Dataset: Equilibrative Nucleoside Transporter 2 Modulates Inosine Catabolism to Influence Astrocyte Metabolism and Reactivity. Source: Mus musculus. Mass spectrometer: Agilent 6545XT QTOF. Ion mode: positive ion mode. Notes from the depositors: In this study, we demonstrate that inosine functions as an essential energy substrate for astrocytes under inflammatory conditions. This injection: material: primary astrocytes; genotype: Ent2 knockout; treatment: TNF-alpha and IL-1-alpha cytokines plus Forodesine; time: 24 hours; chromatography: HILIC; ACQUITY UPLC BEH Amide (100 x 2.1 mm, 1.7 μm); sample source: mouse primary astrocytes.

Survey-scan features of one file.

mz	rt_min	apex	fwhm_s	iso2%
592.370	1.31	7.2e2	2	-
570.356	1.31	7.0e2	2	-
526.330	1.31	5.7e2	2	-
504.317	1.31	4.1e2	2	-
182.190	1.32	8.7e2	3	-
636.396	1.32	7.9e2	2	-
299.985	1.32	7.6e2	11	-
548.344	1.32	6.1e2	2	-
199.054	1.32	5.5e2	2	-
658.409	1.32	5.5e2	2	-
702.435	1.32	5.0e2	2	-
103.955	1.33	1.4e3	8	-
200.094	1.33	7.8e2	12	-
272.975	1.33	6.7e2	11	-
269.133	1.33	3.1e2	4	-
253.201	1.34	1.0e3	5	-
123.116	1.34	4.7e2	12	-
132.065	1.35	9.2e2	6	-
100.040	1.35	8.8e2	8	-
143.117	1.35	6.8e2	8	-
119.087	1.35	5.0e2	9	-
285.097	1.35	4.9e2	4	-
284.269	1.35	3.4e2	3	-
138.938	1.36	1.1e3	7	-
228.170	1.36	8.0e2	6	-
140.937	1.36	6.7e2	6	-
186.159	1.36	6.1e2	5	-
185.127	1.36	5.7e2	7	-
153.091	1.36	4.7e2	9	-
236.136	1.36	4.3e2	6	-
87.044	1.36	1.1e3	9	-
531.816	1.36	8.6e2	4	-
597.855	1.36	6.0e2	4	-
222.114	1.36	5.3e2	10	-
157.085	1.36	4.4e2	7	-
652.871	1.36	4.2e2	3	-
142.122	1.36	4.1e2	8	-
630.858	1.36	3.9e2	3	-
474.290	1.37	8.6e2	5	-
509.803	1.37	7.9e2	5	-
575.841	1.37	7.5e2	4	-
553.829	1.37	7.2e2	4	-
124.024	1.37	6.4e2	20	-
512.985	1.37	5.4e2	4	-
542.669	1.37	5.3e2	5	-
487.790	1.37	5.2e2	4	-
586.833	1.37	5.2e2	4	-
804.484	1.37	5.2e2	5	-
146.081	1.37	5.0e2	7	-
619.867	1.37	4.5e2	3	-
564.819	1.37	4.3e2	4	-
674.884	1.37	4.1e2	3	-
465.777	1.37	4.1e2	3	-
83.085	1.37	4.0e2	8	-
282.145	1.37	3.4e2	2	-
86.060	1.38	1.4e3	11	-
198.185	1.38	1.2e3	3	-
782.471	1.38	9.8e2	5	-
227.164	1.38	8.7e2	3	-
208.169	1.38	6.4e2	3	-
161.092	1.38	5.9e2	7	-
105.954	1.38	5.4e2	7	-
527.660	1.38	5.2e2	5	-
608.846	1.38	4.6e2	4	-
427.377	1.38	4.5e2	11	-
269.159	1.38	4.3e2	3	-
209.154	1.38	4.2e2	2	-
157.169	1.38	3.8e2	12	-
452.277	1.38	3.5e2	3	-
163.148	1.38	3.3e2	2	-
498.309	1.38	3.2e2	4	-
206.101	1.39	7.5e2	6	-
77.038	1.39	5.6e2	12	-
557.344	1.39	4.1e2	4	-
213.104	1.39	3.7e2	3	-
139.050	1.39	3.5e2	8	-
138.066	1.40	1.2e3	11	-
542.335	1.40	7.0e2	5	-
137.097	1.40	4.7e2	5	-
116.071	1.40	4.6e2	7	-
513.319	1.40	4.2e2	4	-
199.191	1.40	3.4e2	9	-
298.185	1.40	3.3e2	4	-
154.123	1.40	2.8e2	4	-
245.186	1.41	6.2e2	3	-
571.684	1.41	4.1e2	4	-
391.283	1.41	3.9e2	11	-
425.361	1.41	3.9e2	8	-
586.360	1.41	3.8e2	4	-
449.357	1.41	2.8e2	5	-
115.076	1.42	5.9e2	6	-
557.010	1.42	4.1e2	5	-
228.194	1.42	3.6e2	7	-
113.071	1.43	8.5e2	6	-
211.119	1.43	5.0e2	3	-
107.050	1.43	3.3e2	3	-
131.038	1.44	1.5e3	4	-
288.216	1.44	8.0e2	4	-
277.162	1.44	8.0e2	7	-
327.179	1.44	3.6e2	7	-
74.060	1.45	9.0e2	6	-
110.059	1.45	3.8e2	4	-
121.035	1.45	3.7e2	4	-
84.974	1.45	3.6e2	4	-
250.987	1.45	3.0e2	3	-
165.090	1.45	2.7e2	6	-
283.949	1.46	1.5e3	4	-
404.086	1.46	7.8e2	4	-
399.346	1.46	4.9e2	9	-
223.976	1.46	3.9e2	7	-
226.928	1.46	3.8e2	3	-
259.967	1.46	3.7e2	3	-
122.071	1.46	1.6e3	6	-
383.989	1.46	1.4e3	3	-
97.065	1.46	1.3e3	10	-
104.071	1.46	1.0e3	11	-
212.164	1.46	9.9e2	3	-
170.092	1.46	7.6e2	6	-
252.157	1.46	6.1e2	4	-
336.974	1.46	5.8e2	3	-
155.070	1.46	4.6e2	18	-
461.134	1.46	4.1e2	2	-
83.050	1.46	3.6e2	5	-
369.261	1.46	3.1e2	2	-
103.086	1.47	1.2e3	10	-
283.212	1.47	8.8e2	6	-
128.070	1.47	7.0e2	10	-
421.328	1.47	4.5e2	22	-
467.246	1.48	5.6e2	4	-
209.989	1.48	3.6e2	3	-
263.012	1.49	8.5e2	6	-
546.999	1.49	3.4e2	4	-
306.977	1.50	4.0e2	7	-
525.017	1.51	4.3e2	5	-
278.985	1.51	3.4e2	3	-
241.030	1.51	9.9e2	6	-
562.972	1.51	5.2e2	5	-
503.035	1.51	4.5e2	4	-
133.015	1.51	4.2e2	5	-
217.104	1.51	4.0e2	7	-
302.965	1.51	2.8e2	4	-
322.950	1.52	4.0e2	7	-
540.990	1.52	3.4e2	4	-
316.942	1.53	4.0e2	4	-
203.061	1.56	3.9e2	5	-
213.032	1.56	3.8e2	9	-
159.007	1.60	8.1e2	9	-
97.065	1.61	3.1e2	3	-
85.910	1.61	4.0e2	40	-
143.030	1.62	9.7e2	11	-
74.096	1.62	3.1e2	7	-
317.200	1.66	4.1e2	2	-
80.050	1.66	1.1e3	7	-
129.023	1.66	8.4e2	14	-
84.045	1.67	1.3e3	9	-
229.100	1.67	7.3e2	6	-
81.045	1.68	3.6e2	4	-
160.901	1.69	1.0e3	18	-
123.055	1.69	5.9e2	20	-
110.059	1.69	4.0e2	10	-
168.065	1.70	5.5e2	8	-
288.288	1.70	3.1e2	9	-
163.053	1.71	5.0e2	8	-
130.086	1.71	4.3e2	15	-
261.188	1.71	3.7e2	9	-
153.091	1.71	3.6e2	5	-
75.091	1.71	3.0e2	4	-
178.134	1.74	1.4e3	9	-
112.095	1.74	3.3e2	12	-
103.955	1.75	1.1e3	12	-
82.040	1.75	3.5e2	9	-
119.086	1.75	3.3e2	6	-
82.998	1.76	5.0e2	17	-
111.055	1.76	4.0e2	13	-
100.076	1.76	3.1e2	4	-
124.024	1.76	6.2e2	12	-
393.285	1.76	3.8e2	17	-
132.102	1.76	3.8e2	4	-
237.195	1.76	3.7e2	15	-
250.891	1.76	3.5e2	10	-
201.102	1.77	8.9e2	11	-
81.070	1.77	6.5e2	13	-
197.103	1.77	4.4e2	3	-
156.148	1.78	2.9e2	4	-
317.200	1.79	9.2e2	3	-
169.086	1.79	5.7e2	12	-
117.110	1.79	3.6e2	10	-
181.059	1.80	5.3e2	8	-
105.954	1.80	4.5e2	9	-
466.220	1.80	4.0e2	4	-
372.077	1.80	3.8e2	5	-
98.975	1.81	1.5e3	40	-
103.051	1.81	1.0e3	3	-
223.977	1.81	5.8e2	10	-
93.070	1.81	4.7e2	13	-
157.169	1.81	4.5e2	19	-
70.065	1.81	4.4e2	15	-
122.096	1.81	3.9e2	11	-
152.022	1.81	3.2e2	5	-
152.070	1.81	6.6e2	16	-
